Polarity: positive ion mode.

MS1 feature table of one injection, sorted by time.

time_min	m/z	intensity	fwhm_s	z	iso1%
10.65	141.958	5.1e1	8	-	-
10.66	153.948	6.6e1	19	-	-
10.67	139.923	3.7e1	9	-	-
10.71	110.016	5.7e1	352	-	-
10.76	190.979	3.4e1	26	-	-
10.76	125.960	3.2e1	4	-	-
10.78	141.960	5.3e1	4	-	-
10.80	154.991	3.6e1	3	-	-
10.86	154.988	3.5e1	12	-	-
10.86	123.956	3.2e1	28	-	-
10.90	200.196	6.9e1	13	-	-
10.90	141.956	5.5e1	10	-	-
10.92	354.282	5.0e1	7	-	-
10.92	184.985	3.7e1	3	-	-
10.93	200.198	7.4e1	19	-	-
11.00	182.950	4.0e1	14	-	-
11.01	171.985	3.6e1	25	-	-
11.03	184.982	3.8e1	8	-	-
11.04	154.985	3.8e1	15	-	-
11.05	139.923	4.1e1	31	-	-
11.08	139.988	4.7e1	13	-	-
11.09	111.982	3.3e1	22	-	-
11.10	190.972	3.8e1	8	-	-
11.11	141.920	4.3e1	59	-	-
11.14	186.955	7.3e1	6	-	-
11.23	184.982	3.6e1	7	-	-
11.24	184.979	4.2e1	6	-	-
11.27	200.200	4.5e1	5	-	-
11.29	153.948	5.1e1	7	-	-
11.29	171.984	3.3e1	14	-	-
11.34	121.957	5.1e1	61	-	-
11.36	151.949	8.2e1	52	-	-
11.41	153.951	6.0e1	18	-	-
11.41	141.958	5.0e1	27	-	-
11.41	180.951	3.6e1	15	-	-
11.42	154.988	3.5e1	8	-	-
11.44	141.920	4.5e1	10	-	-
11.46	186.957	6.7e1	8	-	-
11.52	158.960	1.1e2	28	-	-
11.54	100.508	3.7e1	14	-	-
